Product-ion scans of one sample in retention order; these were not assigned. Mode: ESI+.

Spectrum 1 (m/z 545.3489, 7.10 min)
"m/z","Relative intensity"
"170.1165","79"
"227.0637","13"
"255.2786","11"
"295.2767","15"
"301.2762","13"
"311.3655","14"
"353.3068","22"
"355.4254","17"
"369.3107","14"
"376.3155","64"
"397.2810","16"
"409.2693","11"
"413.3729","31"
"427.3512","20"
"429.4077","55"
"451.3715","14"
"460.2420","13"
"463.0319","16"
"464.0563","19"
"469.3197","15"
"471.4669","41"
"483.2368","14"
"485.3391","100"
"487.3441","43"
"510.0661","19"
"519.4277","26"
"527.2824","50"
"528.4108","39"

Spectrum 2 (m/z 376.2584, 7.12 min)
"m/z","Relative intensity"
"209.0761","13"
"275.1986","4"
"292.3017","9"
"293.1741","100"
"302.1705","49"
"358.2656","60"

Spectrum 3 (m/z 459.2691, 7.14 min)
"m/z","Relative intensity"
"183.1775","6"
"197.1932","4"
"249.1895","4"
"269.1503","7"
"309.2318","39"
"310.1352","6"
"319.2041","6"
"337.3390","6"
"341.2895","4"
"346.3387","4"
"359.2754","4"
"360.3611","4"
"371.3683","4"
"375.3092","5"
"376.4331","6"
"377.3220","11"
"383.3995","4"
"385.3986","7"
"397.2876","4"
"399.2993","7"
"400.3138","7"
"401.2667","19"
"403.2540","100"
"423.3847","10"
"437.7438","5"
"440.6533","9"
"441.3602","31"
"442.1810","20"

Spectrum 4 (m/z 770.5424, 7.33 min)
"m/z","Relative intensity"
"325.2223","6"
"394.1326","3"
"395.2895","15"
"463.1965","5"
"465.3011","9"
"466.2662","12"
"475.0825","5"
"486.2994","8"
"487.2869","5"
"505.2725","5"
"506.4918","6"
"531.2083","6"
"578.4274","5"
"585.8136","5"
"629.4290","8"
"632.9708","4"
"672.5852","6"
"683.5184","7"
"684.6572","7"
"699.2624","4"
"710.1996","4"
"711.9248","4"
"714.5922","4"
"725.4446","5"
"739.2515","6"
"752.2170","7"
"753.4093","14"
"770.5426","100"

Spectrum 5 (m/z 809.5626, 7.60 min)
"m/z","Relative intensity"
"208.0868","28"
"362.1744","12"
"376.3448","16"
"433.3588","19"
"434.2375","100"
"517.0061","11"
"522.3511","9"
"525.3826","9"
"534.3094","11"
"603.7502","12"
"619.9682","15"
"625.7175","17"
"660.7211","9"
"665.2947","10"
"679.6159","16"
"693.4549","11"
"712.6187","38"
"722.6215","12"
"723.4581","12"
"724.7075","24"
"737.1466","9"
"754.3784","12"
"766.1914","48"
"779.0511","10"
"783.1339","12"
"790.1337","20"
"791.0877","33"
"792.5086","23"

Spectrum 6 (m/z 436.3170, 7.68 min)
"m/z","Relative intensity"
"209.1968","6"
"351.1130","8"
"376.2845","35"
"377.2919","100"
"378.2740","27"
"380.3621","3"
"400.4022","3"
"418.3824","16"
"419.2840","49"

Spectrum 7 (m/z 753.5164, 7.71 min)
"m/z","Relative intensity"
"376.2663","61"
"377.2515","100"
"378.2387","60"

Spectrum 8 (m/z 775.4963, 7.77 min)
"m/z","Relative intensity"
"398.2418","61"
"399.2449","100"
"400.2478","59"

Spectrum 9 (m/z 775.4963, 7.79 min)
"m/z","Relative intensity"
"398.3187","55"
"399.3101","100"
"400.3168","57"

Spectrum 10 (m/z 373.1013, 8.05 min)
"m/z","Relative intensity"
"123.0478","11"
"149.0240","10"
"152.9880","10"
"223.1660","8"
"233.0839","11"
"239.1603","9"
"241.1619","10"
"247.2516","15"
"251.1306","21"
"260.3216","8"
"284.2369","11"
"285.2239","11"
"287.9507","9"
"289.1436","12"
"291.2168","10"
"299.2174","15"
"303.3657","18"
"311.3268","11"
"313.0975","48"
"316.2233","10"
"317.0298","8"
"327.1663","19"
"334.3232","11"
"337.1911","8"
"341.4052","13"
"343.3135","20"
"355.2143","100"
"356.2867","40"

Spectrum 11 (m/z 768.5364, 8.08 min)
"m/z","Relative intensity"
"292.0991","3"
"329.1891","12"
"376.3064","99"
"393.3026","100"
"465.4228","3"
"485.2942","12"
"542.4992","12"
"583.5266","6"
"612.0032","5"
"618.1700","6"
"627.1585","11"
"632.6544","5"
"670.5901","18"
"671.2769","16"
"705.9727","16"
"707.3575","6"
"708.7825","5"
"710.1530","10"
"749.8303","10"
"750.5591","35"
"751.5742","58"
"768.5338","9"

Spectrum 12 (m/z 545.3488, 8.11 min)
"m/z","Relative intensity"
"170.0727","65"
"211.2198","4"
"370.2423","4"
"376.2750","100"
"377.3412","21"
"401.2194","4"
"409.1116","4"
"411.1218","6"
"413.3357","7"
"427.3644","4"
"446.0081","5"
"455.5325","4"
"459.9315","4"
"461.2209","10"
"463.3051","4"
"469.1355","5"
"471.3731","7"
"485.4154","32"
"487.3872","6"
"488.3201","6"
"501.4857","15"
"510.3397","6"
"513.3175","6"
"523.6371","6"
"527.3547","28"
"528.2313","13"
"536.4486","7"
"537.1263","6"

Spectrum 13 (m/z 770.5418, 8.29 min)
"m/z","Relative intensity"
"339.2625","31"
"378.2896","58"
"393.3538","27"
"394.4694","47"
"398.3434","24"
"465.3086","96"
"467.3041","21"
"485.4339","31"
"486.7406","22"
"487.3894","36"
"505.1772","25"
"531.4901","54"
"550.1368","17"
"563.6776","48"
"598.2556","21"
"630.7433","22"
"639.7202","18"
"641.8370","22"
"686.2587","41"
"710.4645","41"
"711.4099","43"
"726.1510","28"
"727.3632","20"
"728.2720","24"
"732.3433","23"
"749.4167","22"
"752.2142","35"
"753.5325","100"

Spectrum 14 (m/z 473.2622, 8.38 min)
"m/z","Relative intensity"
"98.0791","9"
"133.0609","8"
"151.9922","10"
"194.0427","7"
"279.2668","8"
"303.0837","8"
"341.2663","15"
"355.3350","13"
"357.3090","9"
"371.3701","8"
"374.2072","100"
"376.3295","23"
"383.3104","11"
"388.1321","9"
"413.1941","21"
"414.1546","15"
"415.3277","64"
"417.2606","44"
"420.1688","8"
"427.6582","8"
"438.2354","8"
"441.3450","8"
"449.9924","12"
"454.3130","25"
"455.1628","71"
"456.2176","70"
"459.3113","30"
"464.6670","30"

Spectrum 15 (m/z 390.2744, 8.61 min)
"m/z","Relative intensity"
"209.0927","4"
"292.3421","10"
"293.2482","24"
"294.2044","4"
"302.2225","8"
"306.3327","17"
"307.2318","43"
"308.2409","7"
"316.2334","37"
"317.2983","3"
"330.3221","7"
"333.2883","8"
"334.2818","12"
"335.3271","5"
"346.3392","6"
"362.3743","7"
"372.2680","100"
"373.2854","21"

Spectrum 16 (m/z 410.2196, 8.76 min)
"m/z","Relative intensity"
"123.0851","9"
"156.1097","8"
"193.1786","5"
"243.1679","5"
"253.2097","5"
"254.2299","21"
"279.2432","5"
"291.3127","5"
"293.2759","9"
"297.2684","5"
"309.2468","5"
"320.3679","6"
"327.2343","47"
"328.2930","6"
"336.2848","49"
"337.2825","10"
"349.3393","13"
"351.1714","10"
"357.3654","18"
"364.3571","6"
"365.4512","7"
"374.3353","13"
"375.2843","10"
"376.4058","8"
"391.3043","25"
"392.2925","100"
"393.2828","43"
"395.3994","29"

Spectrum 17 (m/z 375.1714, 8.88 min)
"m/z","Relative intensity"
"263.0470","25"
"319.1095","100"
"375.1726","90"

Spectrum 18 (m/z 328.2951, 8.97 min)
"m/z","Relative intensity"
"98.9840","21"
"102.0820","7"
"105.0335","31"
"106.0367","11"
"149.0598","39"
"150.0632","20"
"151.0083","6"
"167.8291","7"
"177.0543","9"
"178.0571","7"
"179.1044","47"
"180.1086","37"
"195.0354","7"
"205.0862","67"
"206.0895","100"
"226.8858","24"
"240.1342","7"
"240.1659","16"
"243.1496","6"
"308.0349","7"
"310.1525","45"
"311.2368","8"

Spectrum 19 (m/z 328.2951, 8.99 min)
"m/z","Relative intensity"
"149.0424","10"
"150.0615","8"
"166.1058","6"
"170.1556","5"
"175.1066","8"
"179.0579","18"
"180.1655","6"
"199.1797","13"
"205.0710","35"
"206.0807","81"
"207.1211","4"
"208.1539","9"
"209.2227","7"
"224.1015","6"
"239.2268","7"
"240.2103","23"
"246.9022","4"
"250.9361","12"
"252.0226","15"
"253.0466","12"
"255.2106","7"
"268.1525","10"
"269.7014","5"
"284.2018","6"
"292.2768","11"
"293.3109","8"
"310.2451","100"
"311.2477","77"

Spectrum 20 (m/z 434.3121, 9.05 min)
"m/z","Relative intensity"
"98.9842","8"
"110.0267","6"
"142.0642","5"
"147.1159","12"
"164.9211","10"
"183.9109","5"
"189.1654","5"
"235.7597","5"
"244.9973","27"
"251.7646","5"
"269.8188","6"
"284.2252","7"
"307.9203","5"
"350.2448","14"
"360.6990","6"
"372.7115","6"
"376.2598","100"
"377.0893","14"
"416.2894","17"
"434.3155","27"

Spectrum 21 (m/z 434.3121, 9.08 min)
"m/z","Relative intensity"
"164.8893","5"
"224.0184","7"
"276.1492","6"
"290.0952","3"
"320.8202","10"
"321.9120","8"
"322.9447","15"
"324.0401","6"
"324.9432","5"
"333.3242","8"
"335.2687","4"
"344.2197","5"
"350.1667","10"
"374.4006","11"
"375.3313","9"
"376.2988","94"
"377.2557","13"
"378.0392","27"
"379.2135","4"
"389.3146","8"
"389.9566","4"
"390.9421","4"
"398.4361","9"
"399.3207","14"
"416.3202","100"
"417.3022","47"
"425.1834","13"
"434.3067","36"

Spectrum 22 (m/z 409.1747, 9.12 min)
"m/z","Relative intensity"
"123.0311","5"
"137.0314","4"
"205.0576","7"
"251.1118","5"
"255.1644","7"
"277.1544","5"
"279.1122","4"
"287.0717","6"
"293.1269","7"
"306.2614","4"
"308.1746","10"
"309.2231","6"
"327.1644","19"
"331.3076","5"
"335.3075","8"
"336.1843","17"
"348.2850","6"
"349.2167","21"
"351.2777","10"
"363.3543","6"
"373.2696","6"
"374.3264","11"
"379.2473","5"
"390.2818","22"
"391.2990","73"
"392.2514","72"
"393.3483","22"
"394.2655","100"

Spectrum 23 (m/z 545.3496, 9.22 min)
"m/z","Relative intensity"
"170.1244","15"
"197.1978","15"
"299.2057","11"
"305.2598","28"
"337.1453","15"
"355.2206","20"
"359.3728","10"
"376.3649","12"
"390.4183","12"
"393.3607","14"
"404.2391","13"
"413.1472","27"
"427.2600","14"
"429.2715","11"
"446.2367","49"
"447.3311","12"
"451.1970","18"
"460.0594","13"
"469.3601","25"
"471.4296","36"
"485.3398","100"
"486.7874","36"
"487.3930","40"
"510.4878","16"
"511.2997","52"
"526.5344","12"
"527.5689","54"
"528.3810","41"

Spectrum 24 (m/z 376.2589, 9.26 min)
"m/z","Relative intensity"
"209.0924","14"
"257.1205","11"
"292.2594","15"
"293.1750","100"
"294.2589","22"
"302.2074","40"
"303.2654","13"
"317.1404","9"
"319.1533","15"
"320.1300","26"
"321.1301","53"
"341.3112","5"
"358.2496","63"
"359.2960","72"
"360.2831","9"

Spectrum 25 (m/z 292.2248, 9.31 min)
"m/z","Relative intensity"
"149.0968","4"
"156.0638","6"
"159.0450","3"
"166.0993","4"
"170.1029","6"
"194.1663","4"
"208.1505","4"
"236.1908","4"
"239.2092","7"
"257.1636","17"
"274.1801","34"
"275.1633","100"

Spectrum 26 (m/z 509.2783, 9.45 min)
"m/z","Relative intensity"
"409.1628","3"
"410.2263","69"
"449.2597","6"
"451.2575","5"
"453.2197","28"
"454.2999","7"
"491.3294","8"
"509.2740","100"

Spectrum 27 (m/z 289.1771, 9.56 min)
"m/z","Relative intensity"
"88.1162","14"
"104.9493","4"
"106.0780","63"
"107.0423","17"
"121.0423","4"
"123.0551","9"
"125.0903","6"
"148.9522","28"
"151.0935","4"
"167.0097","15"
"171.1427","6"
"187.1439","7"
"189.2038","10"
"191.2456","12"
"201.2222","5"
"205.1179","10"
"227.2695","27"
"228.2611","17"
"229.2336","13"
"231.1342","11"
"233.1825","14"
"243.1570","23"
"245.1204","11"
"247.1876","7"
"253.2505","5"
"261.1726","18"
"271.1765","100"
"272.1502","9"

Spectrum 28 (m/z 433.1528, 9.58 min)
"m/z","Relative intensity"
"159.0484","3"
"215.0843","12"
"223.0059","11"
"244.9245","14"
"271.1956","4"
"279.0978","30"
"321.0029","39"
"322.8960","4"
"335.2336","14"
"376.3269","3"
"377.1233","100"
"388.1948","3"
"415.2668","6"

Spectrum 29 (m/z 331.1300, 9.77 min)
"m/z","Relative intensity"
"83.1019","7"
"101.0452","4"
"149.0825","7"
"174.9654","65"
"177.1570","3"
"181.0289","7"
"209.2376","8"
"227.1616","10"
"229.2144","3"
"231.0705","33"
"247.2631","5"
"253.0233","9"
"255.2085","5"
"271.2850","20"
"273.3012","6"
"275.1489","100"
"285.2953","6"
"289.2435","5"
"295.3558","3"
"299.2511","4"
"313.2057","33"
"314.3409","6"

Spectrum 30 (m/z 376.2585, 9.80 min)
"m/z","Relative intensity"
"209.1531","9"
"291.0981","3"
"292.1918","7"
"293.1680","93"
"294.2051","6"
"302.1968","47"
"306.3539","4"
"318.2564","4"
"319.1421","44"
"320.1077","100"
"357.3730","6"
"358.2682","64"
"359.1866","5"

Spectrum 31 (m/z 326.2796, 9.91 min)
"m/z","Relative intensity"
"105.0420","25"
"149.0361","9"
"167.1489","6"
"170.0830","5"
"183.0860","5"
"200.0935","5"
"205.1319","33"
"206.1043","15"
"213.0310","4"
"220.9238","6"
"222.1285","6"
"223.0761","4"
"228.1701","6"
"231.1261","5"
"248.9884","72"
"250.9275","28"
"265.1632","6"
"266.0818","11"
"266.9958","9"
"268.2397","9"
"280.1194","7"
"281.1903","5"
"290.2098","11"
"291.2977","7"
"294.2526","9"
"295.2711","5"
"308.2805","100"
"309.1578","32"

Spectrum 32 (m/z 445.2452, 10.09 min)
"m/z","Relative intensity"
"277.1520","7"
"307.3217","3"
"311.1902","5"
"325.3963","4"
"341.1399","5"
"351.2696","4"
"359.0456","4"
"360.3637","5"
"361.1961","4"
"383.3073","5"
"385.1838","11"
"387.0911","3"
"410.4284","4"
"419.1356","4"
"427.3811","24"
"428.2816","39"
"429.1143","100"
"436.7407","12"

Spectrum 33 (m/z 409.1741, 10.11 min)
"m/z","Relative intensity"
"122.9956","5"
"140.0035","9"
"181.0294","4"
"185.0732","4"
"205.0406","5"
"255.1444","8"
"305.1894","5"
"307.1544","7"
"308.1745","7"
"309.2154","6"
"319.3379","5"
"331.2444","5"
"336.2879","5"
"339.3354","7"
"347.3050","6"
"349.2586","22"
"351.2305","10"
"353.2504","6"
"356.9141","5"
"363.2662","15"
"364.3873","5"
"365.2026","6"
"373.3531","11"
"374.2845","30"
"390.2819","22"
"391.3000","100"
"392.3186","52"
"400.8472","4"

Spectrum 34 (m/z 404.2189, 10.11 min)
"m/z","Relative intensity"
"128.9541","69"
"161.1387","26"
"229.8312","32"
"233.1173","100"
"253.8799","31"
"258.8641","33"
"349.0568","83"

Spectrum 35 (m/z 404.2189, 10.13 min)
"m/z","Relative intensity"
"109.0483","9"
"154.0679","10"
"167.0100","6"
"172.0569","6"
"232.2517","9"
"233.1157","25"
"239.0129","8"
"243.1129","10"
"250.0985","6"
"252.0790","6"
"285.2868","6"
"319.0621","14"
"320.0037","11"
"332.1892","32"
"341.3443","7"
"343.3959","6"
"344.2294","17"
"346.1271","24"
"347.0140","10"
"348.1108","6"
"349.0193","23"
"360.3609","17"
"368.2477","11"
"369.3155","18"
"376.4366","21"
"386.4167","100"
"387.3885","34"
"389.2184","11"

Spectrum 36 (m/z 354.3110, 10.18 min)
"m/z","Relative intensity"
"103.0751","100"
"119.0700","4"
"128.9533","5"
"163.1326","6"
"266.9991","5"
"268.8933","5"
"285.0089","9"

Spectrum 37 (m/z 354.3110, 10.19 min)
"m/z","Relative intensity"
"102.9655","100"
"175.1108","47"
"224.1875","3"
"231.0298","8"
"232.0909","4"
"267.0720","4"
"268.8790","11"
"269.9556","4"
"281.1994","7"
"282.3443","5"
"294.2922","9"
"295.3376","6"
"296.2566","5"
"305.1728","3"
"308.2690","13"
"312.2064","6"
"316.2338","7"
"318.2810","4"
"326.3333","4"
"336.1956","70"
"337.1884","42"
"339.1949","4"

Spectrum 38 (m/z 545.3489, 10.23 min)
"m/z","Relative intensity"
"170.1588","20"
"239.1990","16"
"249.8481","13"
"266.8429","12"
"283.1692","12"
"294.3005","19"
"301.9583","11"
"342.3191","16"
"385.1971","12"
"429.3112","13"
"453.0384","18"
"459.8065","44"
"461.1247","15"
"469.2266","46"
"471.4236","11"
"482.2030","11"
"485.2948","23"
"486.0137","16"
"487.3240","34"
"489.5924","18"
"500.3064","11"
"501.2455","35"
"503.8371","12"
"509.4428","30"
"513.2892","14"
"527.3043","100"
"528.3284","36"
"532.3846","14"

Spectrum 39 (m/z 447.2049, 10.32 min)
"m/z","Relative intensity"
"165.0312","2"
"241.0627","1"
"297.1248","2"
"353.1877","26"
"391.1434","16"
"447.2059","100"

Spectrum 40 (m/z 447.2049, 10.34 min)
"m/z","Relative intensity"
"141.0608","8"
"289.2089","8"
"297.1371","3"
"335.0948","3"
"353.2263","70"
"391.1666","100"
"392.2607","3"
"429.2628","10"
"430.3688","12"
"431.1184","7"

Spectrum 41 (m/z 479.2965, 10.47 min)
"m/z","Relative intensity"
"167.0681","4"
"195.1045","6"
"318.3713","7"
"331.1837","5"
"336.3637","4"
"341.3169","5"
"359.2077","6"
"378.3387","5"
"392.2560","100"
"394.1925","4"
"395.1589","10"
"402.2719","6"
"407.2815","4"
"416.2030","5"
"417.1458","5"
"418.3648","4"
"419.3346","26"
"421.2916","26"
"422.3722","5"
"423.0435","24"
"423.8823","5"
"433.2467","5"
"434.4524","11"
"443.4999","8"
"444.3795","5"
"461.1982","73"
"462.2183","48"
"470.3094","4"

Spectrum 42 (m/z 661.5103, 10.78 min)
"m/z","Relative intensity"
"474.3921","18"
"522.3936","100"
"549.4482","4"
"587.5441","7"
"643.5184","62"

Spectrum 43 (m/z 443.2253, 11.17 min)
"m/z","Relative intensity"
"250.1687","11"
"269.3217","9"
"271.3055","6"
"283.1514","14"
"299.1857","9"
"317.0978","7"
"323.2938","8"
"325.2390","8"
"341.3162","20"
"343.2074","12"
"351.3561","12"
"355.3676","22"
"356.2572","8"
"358.3576","6"
"359.2217","6"
"369.9734","6"
"380.4304","7"
"383.2421","26"
"385.0926","27"
"397.2343","28"
"397.9324","6"
"399.2798","18"
"407.4110","12"
"411.3827","12"
"425.3081","100"
"426.3514","40"
"434.4797","25"
"435.4034","39"

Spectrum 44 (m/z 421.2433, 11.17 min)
"m/z","Relative intensity"
"128.9535","4"
"146.9820","8"
"221.0542","3"
"291.1947","20"
"321.1444","10"
"375.2523","5"
"376.2596","100"

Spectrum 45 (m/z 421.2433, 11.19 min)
"m/z","Relative intensity"
"319.1485","100"
"320.1578","5"
"337.1187","20"
"361.2452","5"
"375.2934","10"
"376.2684","56"
"403.2498","17"
"413.3173","3"

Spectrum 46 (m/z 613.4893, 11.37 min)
"m/z","Relative intensity"
"318.2961","100"
"337.1718","13"
"356.1837","38"
"357.1601","14"
"358.1414","28"
"371.2288","19"
"429.2371","17"
"458.8096","17"
"462.5323","14"
"474.4582","13"
"512.4468","15"
"527.5881","19"
"528.6323","22"
"529.3281","28"
"531.0699","20"
"532.3738","14"
"553.5284","49"
"555.3805","33"
"556.1012","16"
"568.4092","61"
"574.3683","12"
"578.4553","20"
"591.3878","18"
"595.3856","40"
"596.3500","82"
"597.5238","13"
"605.2441","32"
"613.4876","60"

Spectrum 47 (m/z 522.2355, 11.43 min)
"m/z","Relative intensity"
"318.2957","3"
"437.0007","6"
"449.1234","100"
"462.2805","9"
"463.5247","4"
"464.3288","5"
"466.2726","11"
"478.3356","6"
"480.4437","3"
"504.1909","30"
"505.2253","41"
"507.3972","3"

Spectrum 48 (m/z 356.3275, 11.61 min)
"m/z","Relative intensity"
"92.8836","29"
"98.8669","24"
"103.0747","34"
"128.9532","100"
"149.0593","71"
"159.1753","28"
"271.0859","25"
"318.2408","66"

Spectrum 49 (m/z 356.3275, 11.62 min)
"m/z","Relative intensity"
"103.0838","7"
"149.0508","7"
"150.0718","6"
"189.0887","4"
"190.0744","8"
"192.2246","3"
"207.1963","3"
"233.1941","6"
"234.1580","9"
"252.2126","5"
"255.1717","10"
"256.1834","9"
"282.2026","4"
"284.2747","6"
"296.2815","7"
"300.2355","15"
"311.2624","5"
"313.3602","5"
"314.1001","3"
"318.3293","9"
"322.3579","5"
"324.2760","6"
"338.2449","100"
"339.2880","39"

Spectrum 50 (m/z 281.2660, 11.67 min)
"m/z","Relative intensity"
"165.0919","4"
"179.1094","3"
"245.1833","25"
"246.1944","41"
"263.2086","62"
"264.2110","100"

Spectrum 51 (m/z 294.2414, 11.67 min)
"m/z","Relative intensity"
"93.0696","6"
"95.0490","4"
"95.0853","5"
"107.0854","12"
"109.1011","7"
"121.1010","7"
"125.0961","8"
"133.1012","8"
"135.0806","8"
"135.1169","9"
"142.1229","6"
"147.1170","7"
"149.1326","7"
"151.1119","24"
"152.1071","14"
"153.0911","10"
"161.1327","11"
"163.1482","4"
"170.1176","30"
"175.1484","5"
"179.1432","7"
"231.2109","9"
"241.1950","10"
"249.2216","11"
"259.2059","15"
"276.2323","5"
"277.2163","100"
"294.2408","74"

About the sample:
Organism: Homo sapiens
Acquired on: LTQ Orbitrap Velos
Sample: treatment: MERS-CoV expressing RFP infection; time: 12 hours; method: lipidomics, positive mode; material: Calu-3 2B4 cells
Title: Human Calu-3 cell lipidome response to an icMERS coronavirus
